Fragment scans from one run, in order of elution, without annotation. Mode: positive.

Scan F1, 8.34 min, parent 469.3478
{{85.0655, 29} | {153.0058, 61} | {155.0253, 23} | {171.0141, 23} | {171.0631, 27} | {171.1392, 37} | {172.8975, 46} | {197.0099, 57} | {199.1829, 31} | {229.0094, 30} | {239.1112, 63} | {247.2405, 26} | {249.1563, 32} | {251.9003, 34} | {256.2375, 31} | {281.2430, 34} | {317.6661, 30} | {325.1432, 28} | {331.2247, 28} | {361.2390, 29} | {363.3049, 24} | {437.3820, 30} | {439.3289, 31} | {466.5359, 103} | {467.3306, 45} | {467.3730, 50} | {467.5470, 56} | {469.3506, 1000}}

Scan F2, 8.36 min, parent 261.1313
{{81.0702, 42} | {134.9792, 25} | {135.0143, 55} | {154.0022, 44} | {212.1402, 48} | {215.0661, 31} | {217.1529, 91} | {226.1479, 33} | {226.8911, 40} | {235.1694, 168} | {254.9019, 43} | {259.1185, 34} | {261.1305, 1000}}

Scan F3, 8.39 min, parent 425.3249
{{87.0451, 56} | {97.0294, 52} | {101.0579, 46} | {106.9994, 64} | {107.0879, 79} | {109.1057, 73} | {123.1120, 48} | {149.0493, 56} | {150.0277, 62} | {167.0741, 108} | {168.9905, 60} | {170.0664, 50} | {171.1378, 46} | {174.0828, 62} | {233.1746, 44} | {239.1632, 48} | {240.9614, 62} | {245.0678, 46} | {320.2669, 110} | {329.2923, 58} | {376.9218, 62} | {378.9440, 58} | {396.0444, 48} | {422.7885, 52} | {423.1969, 77} | {423.2493, 50} | {423.3979, 73} | {425.3236, 1000}}

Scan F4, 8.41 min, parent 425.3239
{{109.1021, 67} | {117.0918, 39} | {127.1125, 36} | {135.1260, 46} | {162.1391, 33} | {167.0298, 45} | {167.0586, 79} | {172.0369, 39} | {175.1290, 42} | {195.0018, 34} | {201.1590, 36} | {206.1104, 37} | {221.1895, 36} | {241.1618, 64} | {277.1038, 34} | {312.9048, 43} | {321.2048, 46} | {341.9987, 51} | {352.1928, 45} | {373.3023, 42} | {376.7959, 40} | {383.3837, 34} | {383.8209, 39} | {400.1662, 55} | {407.2678, 54} | {423.2622, 37} | {423.3440, 52} | {425.3241, 1000}}

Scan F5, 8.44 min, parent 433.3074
{{98.9839, 503} | {164.9843, 490} | {179.0018, 701} | {180.9798, 601} | {182.9942, 183} | {194.9960, 666} | {195.9966, 133} | {197.0115, 1000} | {198.0114, 269} | {198.9915, 529} | {210.9908, 336} | {213.0059, 756} | {214.0068, 292} | {214.9848, 375} | {215.0045, 234} | {215.9874, 138} | {216.9999, 175} | {228.9999, 690} | {230.0017, 198} | {230.9942, 154} | {232.9960, 107} | {247.0117, 157} | {267.0917, 411} | {281.1076, 307} | {283.0794, 140} | {311.2947, 112} | {351.1860, 118} | {431.3448, 209}}

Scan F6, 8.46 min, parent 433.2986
{{98.9848, 93} | {164.9864, 36} | {179.0033, 104} | {180.9847, 87} | {194.9967, 168} | {195.9966, 25} | {196.9744, 56} | {197.0125, 233} | {198.0110, 109} | {198.9931, 133} | {210.9924, 87} | {211.9907, 28} | {212.9697, 26} | {213.0059, 252} | {214.0042, 60} | {214.9858, 84} | {215.9903, 27} | {229.0026, 134} | {230.0029, 25} | {231.0072, 34} | {247.0121, 79} | {249.0850, 31} | {267.0898, 74} | {281.1058, 65} | {283.0853, 36} | {301.1040, 23} | {415.2578, 29} | {433.2983, 1000}}

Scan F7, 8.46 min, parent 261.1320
{{116.9653, 56} | {134.9778, 53} | {149.0941, 60} | {154.9311, 68} | {201.0724, 106} | {208.1512, 111} | {217.1548, 184} | {218.8685, 51} | {221.1019, 53} | {221.1451, 82} | {226.1599, 213} | {227.1668, 56} | {228.1502, 75} | {228.8916, 114} | {231.0278, 53} | {233.0927, 97} | {235.1689, 246} | {236.1726, 53} | {244.9557, 46} | {258.0315, 53} | {261.1293, 1000}}

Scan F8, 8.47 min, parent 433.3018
{{98.9847, 123} | {164.9868, 58} | {178.9999, 104} | {180.0015, 31} | {180.9788, 69} | {182.9960, 35} | {194.9953, 135} | {196.9776, 41} | {197.0099, 166} | {198.0125, 40} | {198.9898, 125} | {199.9934, 27} | {210.9940, 51} | {213.0081, 168} | {214.0100, 35} | {214.9850, 113} | {215.9863, 24} | {217.0034, 25} | {229.0027, 148} | {230.0048, 38} | {230.9973, 28} | {247.0138, 56} | {267.0867, 29} | {281.1060, 66} | {283.0917, 28} | {415.2520, 24} | {431.3572, 42} | {433.2986, 1000}}

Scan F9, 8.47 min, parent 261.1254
{{100.9733, 107} | {154.0942, 288} | {167.0207, 130} | {171.0872, 119} | {179.0991, 181} | {182.1107, 175} | {185.0247, 90} | {200.8656, 130} | {208.1524, 136} | {215.0752, 124} | {217.1506, 198} | {219.8739, 203} | {226.1638, 395} | {229.1698, 130} | {235.1672, 1000} | {236.1748, 333} | {245.9224, 124} | {247.1094, 130}}

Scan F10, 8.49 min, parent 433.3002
{{98.9842, 119} | {164.9860, 92} | {165.9879, 26} | {179.0007, 113} | {179.9981, 44} | {180.9826, 127} | {181.9807, 32} | {182.9955, 29} | {194.9950, 176} | {195.9965, 44} | {196.9743, 39} | {197.0100, 195} | {198.9897, 94} | {210.9885, 70} | {213.0063, 266} | {214.0067, 45} | {214.9877, 116} | {215.9827, 25} | {216.9922, 28} | {229.0026, 232} | {247.0128, 59} | {249.0779, 34} | {267.0900, 73} | {281.1053, 88} | {283.0847, 39} | {431.3026, 36} | {431.3554, 39} | {433.2997, 1000}}

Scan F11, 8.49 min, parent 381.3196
{{85.1007, 377} | {87.0447, 426} | {109.1025, 377} | {112.1110, 574} | {129.0307, 525} | {129.0483, 443} | {131.0858, 394} | {132.0821, 394} | {141.1621, 426} | {167.0610, 426} | {171.1361, 771} | {199.1839, 639} | {205.2012, 492} | {211.1217, 394} | {225.0454, 426} | {280.2987, 426} | {293.8372, 377} | {338.3314, 606} | {341.3231, 1000} | {345.2756, 475} | {347.2923, 443} | {355.2884, 475} | {359.3287, 869} | {360.3358, 590} | {365.2963, 525} | {378.3562, 475} | {379.2069, 639} | {379.2888, 410}}

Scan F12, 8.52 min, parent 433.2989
{{98.9829, 129} | {151.0250, 27} | {164.9829, 45} | {178.9995, 114} | {180.0018, 46} | {180.9803, 93} | {182.9958, 39} | {194.9989, 123} | {195.9974, 38} | {196.9739, 52} | {197.0121, 227} | {198.0113, 34} | {198.9913, 165} | {210.9891, 32} | {213.0060, 248} | {214.9871, 149} | {215.9912, 26} | {229.0016, 165} | {229.9998, 42} | {232.9956, 33} | {249.0231, 21} | {267.0905, 127} | {281.1026, 79} | {282.1073, 26} | {283.0817, 32} | {301.0968, 30} | {415.2551, 21} | {433.2982, 1000}}

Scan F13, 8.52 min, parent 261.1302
{{138.0651, 37} | {149.0834, 42} | {181.2304, 56} | {185.1188, 50} | {186.1483, 30} | {206.0787, 45} | {206.9143, 44} | {216.0780, 40} | {217.1488, 81} | {217.9183, 35} | {220.8747, 55} | {225.1399, 45} | {225.1879, 31} | {226.1606, 91} | {227.1273, 38} | {227.1746, 49} | {233.9093, 44} | {235.1664, 276} | {241.8816, 46} | {242.0383, 27} | {247.1092, 40} | {261.1310, 1000}}

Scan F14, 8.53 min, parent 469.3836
{{131.0842, 28} | {164.9189, 42} | {171.1554, 31} | {179.0031, 30} | {183.0605, 35} | {184.0545, 27} | {188.1078, 28} | {214.9815, 35} | {217.1181, 46} | {239.1093, 32} | {242.1421, 38} | {243.9588, 42} | {253.0965, 39} | {255.2345, 73} | {263.1094, 35} | {267.1483, 28} | {272.3211, 38} | {293.1063, 37} | {297.2264, 28} | {407.3043, 31} | {420.7761, 34} | {443.3477, 36} | {450.4613, 30} | {466.2875, 37} | {466.5273, 34} | {467.3373, 476} | {467.5322, 68} | {469.3880, 1000}}

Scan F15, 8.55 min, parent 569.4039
{{87.0428, 145} | {95.0865, 229} | {99.9898, 87} | {115.1124, 142} | {128.0059, 89} | {159.1236, 84} | {175.1286, 92} | {182.1144, 100} | {184.0753, 132} | {193.0990, 82} | {214.1217, 105} | {215.1168, 74} | {217.1917, 84} | {283.0429, 79} | {283.2777, 113} | {285.1982, 100} | {285.3061, 87} | {293.2197, 82} | {311.2974, 84} | {313.3287, 103} | {455.3159, 76} | {476.3353, 87} | {512.1791, 71} | {512.3538, 105} | {549.8489, 74} | {566.4106, 87} | {567.4866, 92} | {569.3992, 1000}}

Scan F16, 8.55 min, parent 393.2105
{{126.0458, 73} | {145.0157, 33} | {152.9779, 49} | {163.1163, 39} | {171.1438, 92} | {173.0107, 80} | {177.1100, 41} | {189.0473, 67} | {191.0582, 69} | {195.1202, 39} | {213.9209, 45} | {223.2077, 35} | {225.0636, 65} | {227.2070, 92} | {251.0923, 45} | {274.9421, 73} | {277.0970, 37} | {278.0999, 80} | {287.1152, 37} | {291.0065, 37} | {318.1523, 49} | {321.0931, 55} | {335.1826, 53} | {340.7067, 59} | {374.3053, 41} | {377.3102, 35} | {391.1906, 43} | {393.2073, 1000}}

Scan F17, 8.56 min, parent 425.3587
{{88.0397, 39} | {95.0839, 30} | {109.1007, 49} | {114.0276, 38} | {114.0477, 24} | {117.0701, 51} | {117.0906, 40} | {120.0794, 29} | {155.0931, 46} | {159.1193, 43} | {166.0278, 33} | {167.0566, 73} | {169.0671, 38} | {192.9075, 35} | {230.1195, 32} | {248.8265, 28} | {275.9691, 24} | {308.2126, 38} | {308.3081, 29} | {337.2166, 29} | {365.2234, 25} | {407.3441, 37} | {408.3410, 39} | {416.8086, 28} | {423.1946, 33} | {423.3089, 25} | {423.3381, 25} | {425.3608, 1000}}

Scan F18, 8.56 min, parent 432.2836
{{164.9869, 93} | {176.9886, 93} | {179.0004, 493} | {180.9799, 512} | {181.9820, 111} | {182.9954, 118} | {194.9952, 683} | {195.9945, 101} | {196.9728, 138} | {197.0129, 1000} | {198.0153, 159} | {198.9914, 429} | {199.9931, 124} | {200.9888, 88} | {210.9885, 172} | {213.0082, 877} | {214.0041, 201} | {214.9857, 333} | {217.0026, 123} | {229.0002, 845} | {230.0012, 133} | {231.0033, 198} | {247.0108, 230} | {267.0904, 316} | {269.0961, 81} | {281.1077, 108} | {349.2083, 77} | {394.2603, 72}}

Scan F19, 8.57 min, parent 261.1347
{{151.0971, 54} | {189.0250, 33} | {194.9527, 51} | {200.1311, 58} | {205.1192, 38} | {206.1241, 31} | {215.9813, 36} | {217.0856, 27} | {217.1542, 83} | {226.1595, 235} | {231.0257, 51} | {231.8983, 40} | {235.1328, 33} | {235.1651, 333} | {238.9128, 33} | {258.1892, 50} | {261.1309, 1000}}

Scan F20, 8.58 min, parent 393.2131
{{82.0722, 62} | {85.1010, 64} | {133.1035, 60} | {134.0906, 82} | {143.0133, 45} | {179.0402, 43} | {187.0340, 43} | {195.1201, 53} | {226.1650, 56} | {248.1788, 82} | {251.0647, 51} | {259.9055, 41} | {290.1550, 101} | {301.0536, 51} | {301.1792, 54} | {321.1258, 84} | {330.2929, 43} | {330.6984, 53} | {331.8679, 70} | {332.7977, 41} | {333.1549, 66} | {348.3527, 45} | {371.2308, 47} | {377.3226, 43} | {380.2079, 54} | {388.3220, 51} | {391.1593, 64} | {393.2080, 1000}}

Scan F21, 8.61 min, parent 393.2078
{{99.0792, 77} | {154.9448, 51} | {190.8985, 51} | {195.1185, 119} | {199.0620, 58} | {208.1255, 75} | {229.1101, 53} | {238.0655, 63} | {260.0885, 77} | {267.1912, 63} | {269.1556, 63} | {276.9890, 63} | {311.2857, 61} | {315.1947, 53} | {335.2173, 97} | {341.0433, 53} | {345.2677, 46} | {350.3204, 44} | {360.0337, 53} | {360.3124, 73} | {377.2480, 70} | {379.3127, 75} | {387.7661, 61} | {389.7691, 77} | {390.0177, 48} | {391.1550, 68} | {391.3273, 56} | {393.2097, 1000}}

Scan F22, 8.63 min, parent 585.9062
{{115.0750, 104} | {123.1198, 87} | {140.0421, 69} | {164.9588, 65} | {171.1431, 80} | {177.1115, 65} | {180.8786, 97} | {183.1701, 154} | {184.1805, 76} | {187.1135, 69} | {195.1086, 76} | {199.1306, 87} | {209.0939, 89} | {227.1332, 69} | {227.1979, 1000} | {228.2073, 203} | {258.9923, 76} | {307.1141, 65} | {356.2990, 69} | {365.2433, 71} | {455.9960, 69} | {505.4280, 67} | {517.2452, 65} | {561.3661, 80} | {568.2417, 113} | {574.9371, 78} | {575.4286, 67} | {583.9355, 119}}

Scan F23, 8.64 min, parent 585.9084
{{95.0859, 52} | {108.0857, 49} | {115.1051, 64} | {116.0753, 60} | {139.0528, 57} | {163.1458, 108} | {189.0443, 45} | {194.0863, 45} | {199.1726, 81} | {227.2003, 1000} | {228.2044, 176} | {231.0316, 63} | {233.1775, 48} | {236.1370, 49} | {240.0975, 49} | {245.1449, 49} | {246.1409, 48} | {301.1985, 76} | {309.2794, 89} | {345.2305, 70} | {389.3917, 75} | {390.3831, 50} | {582.4532, 70} | {582.6929, 52} | {582.8597, 53} | {583.4268, 111} | {583.9387, 79} | {585.9033, 371}}

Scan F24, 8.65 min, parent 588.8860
{{85.1016, 167} | {87.0454, 218} | {89.0629, 167} | {121.1048, 179} | {150.1405, 145} | {179.0957, 231} | {185.1030, 145} | {211.1344, 201} | {227.2005, 1000} | {228.2051, 214} | {257.1702, 158} | {279.1827, 184} | {310.3086, 291} | {311.2863, 201} | {323.1996, 222} | {356.7275, 175} | {415.2596, 158} | {433.2709, 154} | {447.1324, 218} | {548.8983, 184} | {585.4401, 282} | {585.9033, 624} | {586.0686, 231} | {586.3735, 218} | {586.4152, 256} | {586.5919, 205} | {586.9138, 214} | {588.8848, 551}}

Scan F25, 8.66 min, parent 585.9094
{{81.0316, 39} | {84.0991, 53} | {101.0615, 60} | {112.0727, 39} | {135.1198, 80} | {137.1302, 41} | {146.0924, 49} | {183.1704, 78} | {199.1274, 72} | {199.1745, 81} | {227.2011, 1000} | {228.2085, 145} | {231.0963, 39} | {233.1832, 66} | {255.2249, 84} | {257.1756, 44} | {324.2271, 42} | {355.2177, 43} | {484.4538, 45} | {539.4135, 44} | {543.2047, 41} | {551.3475, 45} | {556.8897, 45} | {561.3896, 60} | {577.4303, 41} | {583.4277, 104} | {584.3993, 50} | {585.9059, 390}}

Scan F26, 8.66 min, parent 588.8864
{{95.0839, 84} | {167.0715, 84} | {183.1718, 79} | {227.2000, 1000} | {228.2040, 153} | {245.1753, 79} | {255.2359, 134} | {309.2792, 163} | {310.3123, 155} | {311.3066, 121} | {352.8486, 87} | {359.0361, 84} | {385.4513, 97} | {407.1746, 108} | {443.3201, 84} | {475.7742, 92} | {512.3896, 103} | {558.0140, 142} | {571.3355, 108} | {573.4212, 84} | {574.5168, 97} | {585.3853, 100} | {585.4403, 87} | {585.8956, 326} | {586.4287, 232} | {587.2479, 92} | {587.3712, 137} | {588.8873, 687}}

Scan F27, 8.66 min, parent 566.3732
{{119.0899, 99} | {145.1020, 151} | {159.1172, 90} | {162.0586, 87} | {171.0156, 192} | {177.1141, 154} | {186.1306, 128} | {206.1378, 119} | {227.1985, 398} | {250.1644, 99} | {255.2355, 145} | {275.1544, 93} | {279.1941, 99} | {281.2948, 163} | {282.2784, 686} | {283.2798, 224} | {301.1717, 99} | {301.3097, 96} | {310.3133, 422} | {311.2911, 180} | {377.1973, 87} | {477.5176, 90} | {481.2577, 221} | {496.4043, 140} | {550.9239, 87} | {564.0157, 113} | {564.3670, 253} | {566.3751, 1000}}

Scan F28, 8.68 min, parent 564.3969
{{81.0725, 80} | {89.0614, 82} | {115.1089, 77} | {119.0884, 85} | {145.0698, 77} | {149.1292, 94} | {160.1054, 92} | {194.0508, 77} | {204.1779, 77} | {207.0612, 107} | {227.2010, 1000} | {228.1998, 225} | {231.1390, 92} | {273.1881, 82} | {279.7039, 140} | {281.3053, 92} | {282.2762, 167} | {309.3224, 85} | {310.3065, 259} | {312.2686, 77} | {328.9798, 77} | {340.7001, 85} | {353.7193, 90} | {385.0034, 77} | {480.2463, 85} | {508.2625, 102} | {555.8520, 77} | {561.3683, 218}}

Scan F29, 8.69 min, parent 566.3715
{{89.0608, 63} | {97.1055, 69} | {151.1120, 56} | {163.1512, 55} | {173.1568, 78} | {227.2023, 625} | {228.1343, 46} | {228.2082, 226} | {233.1756, 53} | {245.8257, 50} | {251.0844, 47} | {252.9113, 54} | {255.2236, 79} | {282.2737, 188} | {291.0939, 49} | {299.3062, 49} | {310.3312, 54} | {311.2980, 79} | {328.3443, 49} | {385.0552, 54} | {405.3028, 51} | {487.8037, 56} | {563.3649, 213} | {563.4404, 47} | {563.8902, 218} | {564.3725, 158} | {564.8446, 55} | {566.3722, 1000}}

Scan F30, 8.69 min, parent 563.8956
{{89.0611, 99} | {111.1167, 82} | {217.0712, 102} | {224.8717, 87} | {227.2025, 1000} | {228.2029, 206} | {233.0785, 89} | {244.1786, 79} | {251.9146, 79} | {252.2805, 87} | {255.2330, 146} | {281.3072, 74} | {282.2757, 77} | {287.1756, 79} | {300.1049, 82} | {310.3090, 131} | {311.2858, 77} | {321.2402, 79} | {339.3267, 79} | {394.2667, 97} | {461.7321, 99} | {498.2183, 77} | {532.3597, 129} | {545.4063, 107} | {555.3748, 92} | {561.3310, 387} | {561.3946, 119} | {562.3815, 79}}

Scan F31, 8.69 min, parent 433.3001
{{98.9840, 102} | {164.9858, 107} | {167.0713, 36} | {179.0009, 219} | {180.0013, 31} | {180.9807, 105} | {182.9958, 50} | {194.9972, 199} | {195.9983, 36} | {196.9751, 87} | {197.0118, 205} | {198.0135, 59} | {198.9893, 130} | {210.9911, 96} | {213.0067, 227} | {214.0056, 45} | {214.9877, 140} | {215.9918, 48} | {217.0044, 32} | {229.0040, 208} | {232.9951, 52} | {247.0142, 57} | {267.0896, 82} | {281.1024, 66} | {297.0978, 33} | {415.2556, 34} | {431.3481, 79} | {433.2990, 1000}}

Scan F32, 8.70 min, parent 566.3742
{{81.0672, 67} | {106.0893, 45} | {159.1012, 46} | {177.1145, 52} | {180.0663, 88} | {183.1711, 83} | {186.1227, 83} | {189.0489, 62} | {204.1532, 50} | {207.1807, 45} | {215.0610, 55} | {227.1994, 557} | {233.0742, 68} | {275.1836, 47} | {282.2747, 85} | {282.9607, 46} | {299.3036, 56} | {310.3085, 138} | {330.7450, 49} | {435.0921, 46} | {443.2629, 46} | {493.2842, 49} | {559.8629, 49} | {563.3603, 234} | {563.8865, 47} | {564.3651, 219} | {564.4066, 177} | {566.3714, 1000}}

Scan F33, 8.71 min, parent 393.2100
{{87.0444, 46} | {125.0553, 38} | {166.1873, 33} | {202.0686, 50} | {203.0483, 45} | {221.0569, 40} | {247.2476, 30} | {249.1142, 25} | {262.9907, 24} | {264.8623, 41} | {268.1791, 32} | {285.0221, 33} | {304.1558, 53} | {310.9477, 22} | {340.2441, 47} | {351.8989, 34} | {352.0266, 36} | {353.1070, 33} | {356.7281, 40} | {360.2962, 47} | {365.1674, 33} | {367.1815, 28} | {373.1669, 26} | {375.3667, 24} | {377.3205, 22} | {391.1054, 37} | {391.3477, 42} | {393.2106, 1000}}

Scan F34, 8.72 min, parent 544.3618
{{95.0867, 182} | {116.0514, 110} | {133.0884, 99} | {149.0894, 110} | {177.1021, 113} | {183.1757, 102} | {187.7827, 113} | {193.1973, 116} | {199.1683, 116} | {227.2008, 345} | {228.2042, 152} | {233.1835, 99} | {253.2004, 108} | {279.1680, 99} | {281.1733, 163} | {406.2208, 105} | {472.0192, 122} | {476.8186, 144} | {506.4545, 102} | {541.3421, 268} | {541.4110, 450} | {541.4590, 174} | {541.8550, 326} | {542.2103, 141} | {542.3442, 193} | {542.4069, 340} | {542.5241, 133} | {544.3577, 1000}}

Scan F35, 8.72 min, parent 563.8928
{{103.0770, 203} | {145.0711, 240} | {171.1356, 190} | {172.1347, 203} | {174.0263, 222} | {187.1081, 260} | {227.2005, 1000} | {232.1365, 196} | {257.1389, 247} | {282.2775, 626} | {288.0745, 228} | {289.0811, 228} | {301.1941, 260} | {309.3175, 196} | {310.3094, 285} | {311.2942, 380} | {335.2919, 190} | {339.3438, 260} | {357.1877, 215} | {386.7346, 247} | {409.2681, 190} | {429.2788, 177} | {561.2885, 203} | {561.3414, 380} | {561.3974, 658} | {562.0427, 209} | {562.3293, 449} | {563.8936, 734}}

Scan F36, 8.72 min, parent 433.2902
{{98.9842, 252} | {164.9855, 270} | {179.0013, 754} | {180.0022, 247} | {180.9793, 359} | {182.9964, 152} | {194.9965, 663} | {195.9925, 167} | {196.9753, 413} | {197.0107, 1000} | {198.0125, 135} | {198.9907, 475} | {210.9918, 538} | {213.0069, 815} | {214.0020, 143} | {214.9891, 478} | {216.9986, 118} | {229.0007, 978} | {230.0018, 306} | {231.0126, 207} | {247.0118, 228} | {250.0889, 94} | {267.0901, 312} | {268.0883, 113} | {281.1034, 526} | {284.0862, 101} | {351.1803, 125} | {431.3512, 108}}

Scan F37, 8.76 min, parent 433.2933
{{98.9826, 115} | {164.9865, 116} | {179.0019, 323} | {179.9979, 95} | {180.9806, 123} | {182.9962, 71} | {183.9948, 51} | {194.9942, 235} | {195.9963, 77} | {196.9719, 73} | {197.0118, 434} | {198.0126, 93} | {198.9926, 259} | {200.9901, 41} | {210.9925, 67} | {213.0067, 425} | {214.0096, 59} | {214.9886, 183} | {229.0009, 477} | {230.9999, 54} | {247.0143, 81} | {248.0122, 42} | {267.0908, 163} | {281.1038, 70} | {283.0849, 81} | {351.1815, 67} | {431.3459, 68} | {433.2983, 1000}}

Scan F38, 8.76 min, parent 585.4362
{{81.0704, 47} | {101.1341, 53} | {137.1333, 50} | {171.1376, 52} | {175.1277, 105} | {215.1622, 57} | {249.2300, 57} | {253.1979, 63} | {280.3110, 62} | {329.2129, 70} | {357.2771, 46} | {363.2364, 63} | {371.1953, 46} | {465.3866, 46} | {495.9840, 43} | {502.7370, 59} | {520.8843, 47} | {551.3904, 66} | {558.0120, 95} | {565.4109, 57} | {566.4230, 47} | {581.9109, 46} | {582.3726, 95} | {583.3547, 50} | {583.4279, 63} | {583.4861, 53} | {583.5454, 47} | {585.4351, 1000}}

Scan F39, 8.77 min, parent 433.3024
{{98.9822, 67} | {164.9846, 106} | {179.0022, 123} | {180.9797, 92} | {194.9960, 176} | {195.9993, 48} | {196.9768, 55} | {197.0129, 236} | {198.0056, 36} | {198.9919, 117} | {210.9915, 120} | {213.0060, 191} | {214.0052, 56} | {214.9879, 105} | {215.9883, 29} | {229.0025, 204} | {230.0018, 29} | {231.0167, 22} | {232.9956, 37} | {247.0109, 100} | {267.0914, 73} | {268.0912, 33} | {281.1071, 91} | {282.1089, 26} | {283.0845, 67} | {351.1770, 25} | {431.3550, 22} | {433.2992, 1000}}

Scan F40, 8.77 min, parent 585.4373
{{97.0693, 74} | {99.9878, 58} | {101.0723, 68} | {117.0879, 68} | {120.1013, 62} | {157.1043, 64} | {165.0903, 62} | {175.1317, 91} | {187.0932, 76} | {199.0880, 68} | {210.9681, 80} | {233.1737, 66} | {259.0417, 52} | {283.2546, 181} | {311.3133, 52} | {322.1355, 52} | {335.2240, 72} | {345.3005, 56} | {351.6525, 56} | {415.9552, 66} | {469.3190, 60} | {570.4081, 83} | {578.4686, 56} | {582.3682, 123} | {582.4213, 149} | {582.4700, 60} | {583.4171, 93} | {585.4342, 1000}}

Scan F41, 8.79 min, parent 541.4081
{{85.0997, 43} | {87.0443, 50} | {95.0884, 44} | {115.0720, 64} | {125.1340, 35} | {126.0642, 36} | {129.0533, 39} | {145.0963, 35} | {149.1727, 37} | {167.0504, 35} | {187.1108, 41} | {188.1198, 39} | {194.1067, 53} | {223.0833, 37} | {225.1863, 36} | {240.9772, 37} | {266.7983, 58} | {283.2849, 71} | {371.1612, 35} | {379.3239, 47} | {407.3102, 40} | {424.9636, 35} | {465.9602, 41} | {523.4156, 73} | {538.5267, 53} | {539.3978, 86} | {539.4423, 88} | {541.4095, 1000}}

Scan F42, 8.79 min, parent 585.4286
{{87.0445, 129} | {99.0812, 255} | {108.0845, 95} | {117.0908, 163} | {123.1162, 143} | {147.1186, 100} | {161.0664, 117} | {199.1642, 92} | {211.0993, 106} | {223.1291, 97} | {229.0388, 95} | {272.1909, 149} | {311.2907, 126} | {348.7417, 109} | {429.3683, 97} | {493.3160, 100} | {529.3322, 97} | {543.3573, 100} | {549.4838, 109} | {552.3914, 120} | {563.9266, 117} | {565.5571, 103} | {567.3832, 103} | {582.5067, 115} | {582.5650, 129} | {583.2413, 97} | {583.4520, 163} | {585.4325, 1000}}

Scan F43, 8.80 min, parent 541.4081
{{87.0417, 53} | {115.0750, 55} | {117.0891, 39} | {135.1078, 33} | {156.1889, 28} | {179.1800, 33} | {181.1229, 29} | {206.1274, 31} | {209.0654, 28} | {231.0889, 41} | {279.1880, 30} | {282.2687, 47} | {283.2859, 33} | {285.3075, 30} | {303.2553, 38} | {371.2431, 35} | {373.1808, 30} | {412.7837, 31} | {489.3147, 30} | {516.4844, 33} | {523.8633, 39} | {525.8597, 29} | {538.4326, 56} | {538.5313, 95} | {539.2698, 62} | {539.3560, 55} | {539.4413, 52} | {541.4093, 1000}}

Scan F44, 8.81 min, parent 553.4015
{{87.0472, 477} | {89.0593, 324} | {147.1146, 252} | {149.0440, 279} | {151.1493, 252} | {157.1195, 252} | {173.1478, 342} | {175.1223, 297} | {187.1307, 315} | {198.1359, 243} | {199.1460, 432} | {204.1487, 288} | {225.0487, 505} | {280.9697, 243} | {287.0018, 333} | {296.2604, 432} | {344.9819, 279} | {427.9322, 297} | {474.3611, 270} | {505.1295, 279} | {522.6718, 279} | {549.0274, 360} | {549.3763, 261} | {550.6270, 1000} | {551.3076, 297} | {551.3644, 685} | {551.4749, 252} | {551.6393, 595}}

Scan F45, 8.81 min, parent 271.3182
{{85.1021, 780} | {88.0778, 1000} | {107.0139, 732} | {109.0612, 585} | {115.0743, 683} | {179.0391, 756} | {195.2116, 829} | {212.1164, 683} | {225.1120, 439} | {254.2815, 683}}

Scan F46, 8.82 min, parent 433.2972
{{98.9847, 110} | {164.9857, 65} | {176.9877, 24} | {179.0001, 141} | {180.0038, 29} | {180.9815, 67} | {181.9798, 28} | {183.0016, 23} | {194.9955, 118} | {196.9753, 70} | {197.0119, 174} | {198.0120, 52} | {198.9926, 102} | {200.9879, 24} | {210.9900, 53} | {213.0062, 167} | {214.9854, 87} | {229.0008, 194} | {230.0047, 22} | {232.9943, 30} | {247.0123, 46} | {249.0773, 22} | {267.0904, 73} | {281.1046, 74} | {283.0804, 42} | {415.2487, 30} | {431.3527, 62} | {433.2987, 1000}}

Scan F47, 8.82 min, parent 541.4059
{{85.0243, 28} | {87.0455, 62} | {89.0636, 36} | {117.0886, 39} | {128.1164, 34} | {131.0593, 33} | {133.1004, 43} | {153.0049, 35} | {177.0989, 27} | {194.1070, 27} | {254.8890, 31} | {262.9970, 28} | {270.9958, 29} | {282.2860, 44} | {283.2607, 53} | {292.0331, 29} | {301.1709, 28} | {312.2952, 29} | {327.2132, 40} | {330.2312, 28} | {343.1214, 27} | {361.2350, 41} | {362.7630, 33} | {459.0073, 28} | {523.4091, 39} | {539.3989, 33} | {539.4252, 32} | {541.4084, 1000}}

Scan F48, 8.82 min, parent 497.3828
{{105.0459, 59} | {123.0001, 48} | {137.0167, 48} | {147.0314, 61} | {153.0039, 137} | {165.0708, 48} | {171.0177, 72} | {223.1221, 50} | {227.2062, 48} | {229.0936, 52} | {251.0786, 76} | {265.1550, 75} | {287.1696, 73} | {321.1515, 66} | {347.1384, 55} | {371.2230, 53} | {375.7276, 53} | {385.7846, 48} | {392.3101, 84} | {416.2062, 53} | {453.3324, 105} | {475.4008, 226} | {476.9623, 52} | {477.3899, 48} | {494.5653, 161} | {495.4588, 52} | {495.5700, 154} | {497.3828, 1000}}

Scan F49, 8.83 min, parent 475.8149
{{119.0003, 153} | {121.0130, 285} | {133.0888, 423} | {137.0123, 368} | {153.0036, 240} | {164.9878, 170} | {171.0144, 215} | {174.0753, 215} | {179.0016, 253} | {207.0560, 333} | {227.1948, 201} | {239.1117, 146} | {253.1886, 149} | {265.1593, 194} | {273.1353, 170} | {277.0923, 163} | {287.1704, 163} | {309.1895, 299} | {322.1279, 156} | {433.3003, 1000} | {448.4007, 146} | {455.0546, 201} | {459.2724, 368} | {460.2764, 278} | {469.2592, 191} | {473.2816, 167} | {473.3419, 278} | {475.8148, 840}}

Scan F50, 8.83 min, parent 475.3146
{{98.9859, 81} | {119.0012, 103} | {121.0124, 91} | {133.0804, 103} | {137.0073, 228} | {153.0062, 108} | {155.0197, 73} | {164.9869, 81} | {171.0150, 427} | {175.0756, 125} | {195.1205, 103} | {197.0927, 64} | {213.0093, 116} | {227.2007, 251} | {228.9989, 121} | {239.1142, 64} | {240.1218, 64} | {243.1444, 93} | {251.0783, 88} | {267.0890, 91} | {431.2915, 105} | {433.3012, 283} | {434.3008, 277} | {453.1995, 66} | {459.2856, 108} | {473.3086, 79} | {473.3384, 96} | {475.3085, 1000}}

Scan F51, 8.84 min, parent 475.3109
{{89.0606, 112} | {98.9852, 123} | {121.0127, 97} | {127.0109, 79} | {133.0859, 82} | {179.0126, 67} | {189.0433, 85} | {195.0013, 84} | {197.0120, 109} | {198.9898, 70} | {207.0542, 73} | {213.0106, 79} | {223.1177, 90} | {227.2009, 115} | {239.1117, 74} | {267.1710, 100} | {277.0931, 122} | {287.1677, 181} | {309.1871, 105} | {345.2119, 71} | {433.2914, 217} | {434.3045, 131} | {435.3037, 111} | {459.2740, 233} | {472.3526, 82} | {473.2905, 102} | {473.3540, 137} | {475.3103, 1000}}

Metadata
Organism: Homo sapiens
Mass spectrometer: maXis impact HD
Method: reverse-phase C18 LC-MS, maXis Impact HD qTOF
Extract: 90% ethanol-water
Material: stool (fecal swab)
Study: American Gut Phase 1 - Metabolomics
Keywords: human, stool, fecal, metabolome
Repository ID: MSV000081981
